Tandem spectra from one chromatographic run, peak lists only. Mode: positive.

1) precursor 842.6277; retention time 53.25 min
mz_array = np.array([657.6025,184.0031,656.6080,784.6589,655.5734,782.5985,824.6364,783.6572])
intensity_array = np.array([100,28,14,12,11,4,4,3])

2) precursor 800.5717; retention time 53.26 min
mz_array = np.array([184.0434,782.5959,741.5239,415.2697,416.2852,414.2820,617.6402,740.5631,659.5869,386.2676,742.4386,387.2308,783.6106,385.2697])
intensity_array = np.array([100,98,27,23,13,13,11,11,9,7,5,4,3,3])

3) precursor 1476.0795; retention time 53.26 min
mz_array = np.array([785.5773,691.5831,784.5582,786.5490,692.5576,690.5742,758.6362,705.6211,799.5896,718.6210,968.6111,706.5826,800.5698,1417.1405])
intensity_array = np.array([100,74,58,57,52,49,15,11,9,9,9,9,8,7])

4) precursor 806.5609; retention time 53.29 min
mz_array = np.array([747.5231,184.0506,623.5464,748.3416])
intensity_array = np.array([100,44,20,5])

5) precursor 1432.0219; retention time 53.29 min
mz_array = np.array([575.5198,716.6478,784.6389,1373.1355,1168.7329,758.6034,1413.8909,717.5419,807.3741,599.6688,857.6530])
intensity_array = np.array([100,78,10,8,8,8,8,7,5,4,4])

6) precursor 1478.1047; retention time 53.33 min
mz_array = np.array([758.5403,720.5370,772.5468,734.6144,903.6757,1419.1128,941.5765,746.5950,732.6201])
intensity_array = np.array([100,93,13,11,6,6,4,3,3])

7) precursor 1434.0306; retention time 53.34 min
mz_array = np.array([576.5945,577.6049,650.4977,575.4491,784.5952,676.4314,717.4979,718.5266,716.5649,758.7274,786.6086,743.5258,842.7158,927.0764])
intensity_array = np.array([100,74,59,47,34,33,27,26,25,25,21,17,13,8])

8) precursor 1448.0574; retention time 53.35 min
mz_array = np.array([758.5508,690.5038,772.4849,704.5750,941.6371,873.6458,1389.0786])
intensity_array = np.array([100,75,16,10,9,5,3])

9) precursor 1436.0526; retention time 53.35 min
mz_array = np.array([746.6172,720.6501,704.7871,1377.0245,916.7629,785.7473,760.6815,732.7145,716.6423,690.7358,730.6783,703.8610,758.5349,1252.8182])
intensity_array = np.array([100,62,58,54,53,33,28,26,24,24,22,22,19,19])

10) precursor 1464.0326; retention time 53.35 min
mz_array = np.array([732.5341,758.5574,706.4837,746.5590,720.5933,772.6163,1405.0565,915.6458,942.6943,889.5516,941.6661,784.5714])
intensity_array = np.array([100,90,73,17,16,15,7,6,5,5,5,3])

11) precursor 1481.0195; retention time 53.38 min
mz_array = np.array([760.6173,759.6617,721.5791,758.7408,723.5510,722.6284,791.6459,761.7125,599.6566,720.7037,740.6454,741.5614,691.5782,790.6252])
intensity_array = np.array([100,100,82,52,48,46,43,32,26,23,20,20,20,19])

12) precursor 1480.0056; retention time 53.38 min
mz_array = np.array([759.6207,721.5707,758.6730,722.5561,760.6068,720.5110,1421.0461,790.6624,735.6625,773.6576,690.5880,736.5668,748.6417,904.6941])
intensity_array = np.array([100,57,46,38,35,33,14,14,12,9,9,8,8,7])

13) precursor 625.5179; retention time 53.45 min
mz_array = np.array([339.2715,313.2341,369.2524,239.1836,145.0482,201.1021,159.0544,157.0630,213.0873,185.0843,199.1134,171.0795,143.0457,173.0814])
intensity_array = np.array([100,23,18,14,11,10,10,9,9,9,8,8,8,7])

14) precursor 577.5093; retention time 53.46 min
mz_array = np.array([320.2010,264.1589,321.2829,263.1564,319.2155,239.2352,240.2576,265.1819,503.4945,521.5172,175.1604,241.2503,246.1931,245.1443])
intensity_array = np.array([100,83,65,56,46,46,43,37,34,21,18,17,17,15])

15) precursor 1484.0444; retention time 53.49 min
mz_array = np.array([768.5631,626.6744,576.5779,627.6222,717.8194,693.6038,718.7112,792.6115,692.6015,767.6642,625.5319,1343.4683,577.5208,766.3590])
intensity_array = np.array([100,72,66,61,52,52,43,40,35,35,33,28,24,23])

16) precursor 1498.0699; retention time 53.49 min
mz_array = np.array([808.6462,791.6428,706.6119,792.6288,707.4788,790.6694,690.5344,766.5002,708.5054,805.5840,721.5643,1439.1376,692.4689,822.5983])
intensity_array = np.array([100,79,71,68,64,63,56,45,43,37,30,30,27,25])

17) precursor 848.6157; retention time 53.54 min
mz_array = np.array([183.9603,788.6006,830.6117,790.5266,789.5255,566.3635,625.5864,707.6134,701.5291,564.2290,663.6294,605.5576])
intensity_array = np.array([100,24,15,12,8,8,5,4,4,4,4,3])

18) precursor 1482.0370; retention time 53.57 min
mz_array = np.array([693.5470,575.6898,625.6901,791.7065,717.5626,692.5948,767.7294,790.5883,626.4983,716.6753,627.4789,766.4406,783.9906,1123.5740])
intensity_array = np.array([100,88,86,57,57,55,46,40,37,26,23,23,18,17])

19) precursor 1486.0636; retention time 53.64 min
mz_array = np.array([792.6390,704.6241,780.6360,754.5236,784.6865,720.5677,796.6266,695.6473,766.6387,794.6953,728.5983,793.7059,782.6782,1468.1798])
intensity_array = np.array([100,94,90,87,81,73,69,67,66,54,49,48,48,43])

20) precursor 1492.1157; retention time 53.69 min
mz_array = np.array([746.5604,760.6104,733.5559,759.5759,758.5696,734.5565,732.5492,785.6119,1433.1002,929.5981,707.5669,786.6376,706.5651,747.5879])
intensity_array = np.array([100,27,18,18,15,12,10,8,7,6,6,5,4,4])

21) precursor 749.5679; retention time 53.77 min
mz_array = np.array([184.0721,185.0757,186.0764,124.9993])
intensity_array = np.array([100,33,25,4])

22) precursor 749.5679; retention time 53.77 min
mz_array = np.array([184.0144,184.9970,364.2583,185.9802,365.2476,731.5233,388.2451,386.2390,389.2239,385.2763,390.3010,391.2752,362.2274,187.0519])
intensity_array = np.array([100,38,30,28,23,19,13,13,12,9,9,8,7,5])

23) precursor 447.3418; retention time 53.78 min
mz_array = np.array([289.0283,141.0188,307.1097,85.0950,99.0394,148.9166,431.0605])
intensity_array = np.array([100,71,32,18,14,5,3])

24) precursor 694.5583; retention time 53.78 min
mz_array = np.array([184.0721,185.0755,186.0762,694.5599])
intensity_array = np.array([100,27,12,3])

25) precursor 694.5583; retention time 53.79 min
mz_array = np.array([183.9914,184.9876,185.9984])
intensity_array = np.array([100,29,13])

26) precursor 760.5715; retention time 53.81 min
mz_array = np.array([183.9588,184.9724,186.0002])
intensity_array = np.array([100,29,11])

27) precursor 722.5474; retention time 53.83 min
mz_array = np.array([362.1951,364.2404,184.0326,704.6016,359.2338,184.9970,186.0002,361.2563])
intensity_array = np.array([100,60,54,26,24,18,8,7])

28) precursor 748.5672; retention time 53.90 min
mz_array = np.array([183.9916,364.2186,184.9894,385.2604,730.5830,185.9606,388.2390,390.2084,624.5248,362.3004])
intensity_array = np.array([100,47,25,19,13,11,6,6,4,4])

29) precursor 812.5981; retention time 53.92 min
mz_array = np.array([184.0207,753.4597,185.0182,185.9993,794.6161])
intensity_array = np.array([100,76,23,9,8])

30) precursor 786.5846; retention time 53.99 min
mz_array = np.array([184.0029,184.9900,186.0007])
intensity_array = np.array([100,28,12])

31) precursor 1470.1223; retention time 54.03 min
mz_array = np.array([735.5817,734.5831,736.5542,749.5696,748.5840,750.5460,1411.0779,918.6285,919.6459,917.6122])
intensity_array = np.array([100,58,55,14,9,8,5,5,4,4])

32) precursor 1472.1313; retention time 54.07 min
mz_array = np.array([184.0719,185.0753,186.0760,124.9992])
intensity_array = np.array([100,22,10,4])

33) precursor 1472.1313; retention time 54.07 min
mz_array = np.array([736.5769,737.5889,735.6079,734.6107,738.5892,750.6114,751.5948,749.5909,920.7075,1413.1344,919.6627,752.5549,921.6096,748.6202])
intensity_array = np.array([100,75,67,22,21,17,12,11,6,6,5,4,3,3])

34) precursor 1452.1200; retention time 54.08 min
mz_array = np.array([718.5829,734.5696,748.6085,717.5746,735.5779,732.6196,917.6271,716.6158,736.6439,1393.1603,901.6970])
intensity_array = np.array([100,67,16,14,12,11,10,8,6,6,4])

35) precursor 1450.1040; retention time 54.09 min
mz_array = np.array([734.5896,716.5488,748.6503,730.6838,917.7357,1391.1162,899.7311,717.3639])
intensity_array = np.array([100,98,13,13,8,6,5,3])

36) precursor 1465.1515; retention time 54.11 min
mz_array = np.array([917.6823,918.6935,734.6875,735.6266,732.5673,731.6189,749.6874,915.6448,748.7353,746.5121,733.4169,747.4665,1407.0128])
intensity_array = np.array([100,85,78,72,66,57,11,10,9,7,7,4,4])

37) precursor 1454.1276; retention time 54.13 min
mz_array = np.array([719.6355,720.5779,734.5979,718.5779,735.6346,736.5836,733.7048,749.7397,1395.2083,748.7744,918.6344,919.6852,737.6153,917.6334])
intensity_array = np.array([100,94,90,58,52,39,20,18,13,12,9,7,7,6])

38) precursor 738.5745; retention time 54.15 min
mz_array = np.array([184.0720,186.0763,185.0756,187.0800])
intensity_array = np.array([100,50,45,12])

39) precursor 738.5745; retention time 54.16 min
mz_array = np.array([184.0168,185.9672,184.9919,186.9482])
intensity_array = np.array([100,54,53,16])

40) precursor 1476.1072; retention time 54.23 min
mz_array = np.array([743.5640,742.6115,734.5934,735.6487,756.6419,918.6331,757.5857,1418.0426,748.6165,749.6219,917.6368,925.6344,744.5709,926.6058])
intensity_array = np.array([100,100,94,89,22,13,11,9,9,9,8,4,4,3])

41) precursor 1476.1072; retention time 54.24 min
mz_array = np.array([742.5406,734.5502,748.5311,917.7419,756.5518,1417.1936,743.2522,925.6422])
intensity_array = np.array([100,86,11,10,9,6,5,5])

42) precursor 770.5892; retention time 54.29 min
mz_array = np.array([727.4403,184.0013,184.9771,629.5980,505.2024,186.0641,386.1931,647.5547])
intensity_array = np.array([100,96,25,18,11,8,6,5])

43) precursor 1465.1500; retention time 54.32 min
mz_array = np.array([917.5868,734.5795,731.5671,918.4841,748.6511,745.5830])
intensity_array = np.array([100,66,47,9,8,5])

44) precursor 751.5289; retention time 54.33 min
mz_array = np.array([184.0717,387.2780,185.0749,267.2862,386.2724,388.2808,266.2814,385.2715,93.0691,635.7639,112.9782,93.0605,165.9320,217.9029])
intensity_array = np.array([100,22,12,11,10,10,8,7,7,6,6,6,5,5])

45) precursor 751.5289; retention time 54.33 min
mz_array = np.array([365.2318,366.2879,364.1849,386.2559,733.5968,367.2331,387.3488,184.0581,385.2981,388.2495,610.6591,389.2593,609.5925,368.0078])
intensity_array = np.array([100,73,63,46,44,34,33,18,17,16,9,8,4,4])

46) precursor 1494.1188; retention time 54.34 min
mz_array = np.array([734.6077,760.6313,735.5818,759.6432,736.6823,758.6006,748.6511,772.5200,1435.1824,943.6298,918.9578,773.5159,757.8245,749.4570])
intensity_array = np.array([100,66,60,42,36,26,14,9,8,7,7,6,5,4])

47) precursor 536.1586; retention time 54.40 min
mz_array = np.array([299.0596,281.0491,149.0438,415.0341,344.9741,167.0543,359.0257,221.0827,223.0620,239.0931,341.0157,225.0411,326.9636])
intensity_array = np.array([100,53,46,39,23,17,16,9,9,7,7,4,3])

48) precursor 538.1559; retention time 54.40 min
mz_array = np.array([301.0565,299.0590,149.0435,417.0311,283.0456,300.0596,281.0486,346.9709,361.0233,167.0538,282.0490,151.0403,223.0629,344.9729])
intensity_array = np.array([100,86,70,69,48,42,42,32,24,23,22,19,12,12])

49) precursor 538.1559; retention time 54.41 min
mz_array = np.array([521.0806,505.0794,283.0152,280.9965,281.9824])
intensity_array = np.array([100,36,11,8,4])

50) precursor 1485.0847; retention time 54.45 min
mz_array = np.array([750.7188,734.5277,769.6935,749.9175,751.5560,918.6981,735.4705,915.9548,933.5687,719.5703,748.4644,764.7125,757.4863])
intensity_array = np.array([100,62,50,50,50,40,39,19,17,15,13,8,5])

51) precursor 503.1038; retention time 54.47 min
mz_array = np.array([149.0438,299.0596,344.9740,281.0493,167.0542,221.0826,359.0258,415.0345,239.0929,326.9637,341.0158,225.0419])
intensity_array = np.array([100,95,58,43,38,19,18,18,13,7,7,3])

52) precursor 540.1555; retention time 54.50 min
mz_array = np.array([301.0565,419.0288,283.0455,149.0436,303.0537,151.0402,302.0570,300.0595,299.0588,285.0431,417.0299,284.0468,418.0314,167.0540])
intensity_array = np.array([100,59,50,49,39,36,33,25,24,19,18,18,17,17])

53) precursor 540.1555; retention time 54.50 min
mz_array = np.array([523.1014,507.0953,283.0123,285.0254,284.0294,281.0514])
intensity_array = np.array([100,35,12,5,4,3])

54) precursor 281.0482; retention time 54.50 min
mz_array = np.array([221.1686,263.2621,235.2886,265.1566,147.1191,217.2538,111.1272,181.0725])
intensity_array = np.array([100,27,5,5,5,5,4,3])

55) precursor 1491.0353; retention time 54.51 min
mz_array = np.array([757.5952,756.6057,573.5564,574.4554,748.6788,734.5819,697.5796,698.4108,749.7423,1449.5044])
intensity_array = np.array([100,89,18,12,11,10,10,8,7,7])

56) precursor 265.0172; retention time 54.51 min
mz_array = np.array([247.2289,193.1797,204.1897,150.0316,207.1328,177.2290,167.0096,209.0264,165.2006,221.9964,169.0699,195.1167,247.9096,140.1030])
intensity_array = np.array([100,23,19,19,19,17,16,13,12,12,10,10,9,8])

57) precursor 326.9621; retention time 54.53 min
mz_array = np.array([250.9073,253.1693,310.1562,309.1864,198.1148,292.2156,285.0339,138.0724,212.8659,98.1130,169.1455,140.1828,225.2179])
intensity_array = np.array([100,26,25,22,13,12,12,11,9,8,5,4,3])

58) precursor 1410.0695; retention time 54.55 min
mz_array = np.array([859.5930,858.6202,676.4786,307.9900,860.7246])
intensity_array = np.array([100,85,19,15,4])

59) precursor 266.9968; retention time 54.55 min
mz_array = np.array([258.9169,207.0782,257.0820,188.9957,95.0846,116.0988,102.0125,93.0639,239.9402,200.8042,165.9474,152.0670])
intensity_array = np.array([100,78,77,76,76,73,69,68,68,66,66,62])

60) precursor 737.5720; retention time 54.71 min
mz_array = np.array([184.0719,185.0754,186.0761,187.0797,124.9988])
intensity_array = np.array([100,35,28,4,4])

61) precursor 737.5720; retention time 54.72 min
mz_array = np.array([184.0145,185.0193,186.0096,186.9947])
intensity_array = np.array([100,42,30,5])

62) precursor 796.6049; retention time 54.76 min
mz_array = np.array([183.9705,753.4500,185.0002,655.6023,186.0190])
intensity_array = np.array([100,32,24,8,8])

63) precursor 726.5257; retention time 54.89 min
mz_array = np.array([365.2099,364.1914,366.2135,708.5872,362.2278,363.2435,361.2595])
intensity_array = np.array([100,62,48,37,26,23,15])

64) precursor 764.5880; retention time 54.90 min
mz_array = np.array([184.0719,186.0762,185.0755,187.0799])
intensity_array = np.array([100,45,44,11])

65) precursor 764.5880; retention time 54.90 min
mz_array = np.array([183.9986,185.9734,184.9884,187.0776,623.5780])
intensity_array = np.array([100,53,47,11,6])

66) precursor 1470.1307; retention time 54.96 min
mz_array = np.array([735.5741,734.5376,736.5547,749.6114,750.5846,748.6678,918.6257,1411.0554,919.6865,917.6808])
intensity_array = np.array([100,67,61,14,10,7,6,5,4,3])

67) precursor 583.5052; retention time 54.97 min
mz_array = np.array([279.2085,565.5038,269.1671,285.1408,491.4969,277.1965,203.0975,287.1964,509.4511,201.1671,267.2065,547.5357,481.4058,425.4281])
intensity_array = np.array([100,23,20,19,18,9,8,8,7,6,5,5,5,4])

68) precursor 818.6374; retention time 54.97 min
mz_array = np.array([760.6840,677.5317,183.9643,759.6047,552.4551,758.6527])
intensity_array = np.array([100,53,36,6,4,3])

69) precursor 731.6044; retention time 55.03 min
mz_array = np.array([184.0353,590.5511,713.6749])
intensity_array = np.array([100,24,14])

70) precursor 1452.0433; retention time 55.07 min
mz_array = np.array([718.5324,734.6675,692.5659,760.6113,732.5920,748.7090,943.7983,917.6412,720.5159,776.8129,706.8979,690.5546,774.6228,1392.9717])
intensity_array = np.array([100,82,33,31,11,10,8,8,5,4,4,4,4,3])

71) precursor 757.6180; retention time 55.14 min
mz_array = np.array([184.0313,698.6028,739.6670])
intensity_array = np.array([100,30,14])

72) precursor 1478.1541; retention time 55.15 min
mz_array = np.array([718.5651,760.5435,744.5724,734.5503,774.5203,732.5673,943.6752,1419.1191,901.6344,917.7238,758.5692])
intensity_array = np.array([100,76,35,20,13,11,10,8,4,3,3])

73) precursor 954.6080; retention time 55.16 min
mz_array = np.array([760.6301,936.7378,835.7024,945.8496,895.6281,664.6064,617.6367,253.1312,680.9221,771.6202,603.6013,717.4481,612.7188,920.6565])
intensity_array = np.array([100,57,39,38,30,18,16,15,15,13,13,12,12,12])

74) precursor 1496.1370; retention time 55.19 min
mz_array = np.array([761.5764,735.5741,762.6463,734.5817,736.5762,760.5812,775.6732,749.6792,1437.0481,750.6765,776.6577,748.5978,774.7123,918.7114])
intensity_array = np.array([100,96,66,60,51,48,14,14,11,9,7,6,5,5])

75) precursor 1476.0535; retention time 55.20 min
mz_array = np.array([716.5295,760.6898,742.5387,734.6268,717.1782,1417.2769,730.6307,774.7792,718.7456,751.6984,943.5392,715.6348,915.7430,752.7527])
intensity_array = np.array([100,98,53,47,26,26,18,17,17,15,15,9,9,7])

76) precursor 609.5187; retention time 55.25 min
mz_array = np.array([279.2228,591.4938,354.9913,311.2504,305.1889,261.2542,280.9300,535.4257,269.2512,293.1282,329.2910,175.1256,285.2414,201.1142])
intensity_array = np.array([100,31,19,10,8,5,5,5,5,4,3,3,3,3])

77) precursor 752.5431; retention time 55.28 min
mz_array = np.array([365.2212,364.2363,366.2305,388.2930,734.5457,389.2452,387.2437,391.2382,390.2430,392.2855,362.2970,611.6068,363.3459,361.2751])
intensity_array = np.array([100,61,51,47,37,34,25,24,15,14,5,5,4,4])

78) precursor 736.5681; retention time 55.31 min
mz_array = np.array([184.0720,185.0755,186.0763])
intensity_array = np.array([100,26,11])

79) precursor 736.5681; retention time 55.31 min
mz_array = np.array([184.0081,184.9970,186.0108])
intensity_array = np.array([100,29,12])

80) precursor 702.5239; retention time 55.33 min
mz_array = np.array([365.2381,364.2376,366.2220,684.4738,338.2335,339.2505,337.2386,389.2912,390.2393,561.4296,388.2432])
intensity_array = np.array([100,77,65,38,28,26,17,10,7,7,5])

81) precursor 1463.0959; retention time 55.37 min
mz_array = np.array([703.4667,943.6960,885.6327,760.6768,886.6431,706.6271,884.5583,788.6637,1404.1121,863.7821,889.5333,774.6775,1045.7214,888.2128])
intensity_array = np.array([100,93,75,54,46,34,26,22,20,15,12,11,11,10])

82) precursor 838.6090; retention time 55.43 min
mz_array = np.array([183.9848,184.9871,185.9752,653.5350,261.9856,187.0803,820.5376])
intensity_array = np.array([100,41,20,17,9,5,3])

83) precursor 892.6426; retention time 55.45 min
mz_array = np.array([707.5316,834.7070,874.6689,833.6538,832.7454,708.3782])
intensity_array = np.array([100,65,13,11,5,3])

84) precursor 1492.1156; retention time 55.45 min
mz_array = np.array([732.5528,760.5469,758.5677,734.5784,774.5995,746.5779,918.6676,917.6178,943.5519,761.5738,1432.9865,731.8503,735.5695,757.6409])
intensity_array = np.array([100,98,23,23,16,15,10,8,8,8,7,7,6,6])

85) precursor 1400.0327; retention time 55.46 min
mz_array = np.array([700.4953,364.2176,922.7360,337.2543,559.4838])
intensity_array = np.array([100,21,18,13,10])

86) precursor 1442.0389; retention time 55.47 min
mz_array = np.array([735.6171,706.6135,708.5866,707.6292,736.5326,734.6267,750.6992,919.1235,834.5695,940.6039,722.4664,760.6251,1081.9232,497.3835])
intensity_array = np.array([100,94,80,79,42,18,14,13,12,9,8,8,7,6])

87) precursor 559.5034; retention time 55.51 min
mz_array = np.array([279.2148,541.5421,261.1743,542.4376,523.5381,277.2150,485.5451,303.2294,285.2400,413.5029,263.2733,219.1415])
intensity_array = np.array([100,58,13,6,6,5,5,4,4,4,3,3])

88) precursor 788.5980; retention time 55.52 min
mz_array = np.array([183.9941,185.0630,745.4979,185.9827,770.5366,729.4900,369.2146,647.5846])
intensity_array = np.array([100,28,21,9,8,6,6,5])

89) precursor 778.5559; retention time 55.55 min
mz_array = np.array([391.2308,390.2520,760.5327,392.2587,388.2859,389.2753,637.5900,387.2897,184.0133])
intensity_array = np.array([100,73,46,43,41,39,19,17,15])

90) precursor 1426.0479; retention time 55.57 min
mz_array = np.array([692.6005,666.4406,734.5759,748.9711,776.7427,1366.9657,706.7894,1408.1398,648.7006,690.5652,849.5530,1370.0906,761.7654,760.6923])
intensity_array = np.array([100,53,50,49,32,31,28,22,20,19,18,17,16,15])

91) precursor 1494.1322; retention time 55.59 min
mz_array = np.array([760.5652,734.5594,774.6031,748.6534,917.6414,1435.0591,943.6956])
intensity_array = np.array([100,91,16,13,6,5,5])

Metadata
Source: Mus musculus
Material: lung
Method: LC-MS/MS lipidomics, HSS T3 column, Velos Orbitrap, positive mode
Strain: C57BL/6J
Title: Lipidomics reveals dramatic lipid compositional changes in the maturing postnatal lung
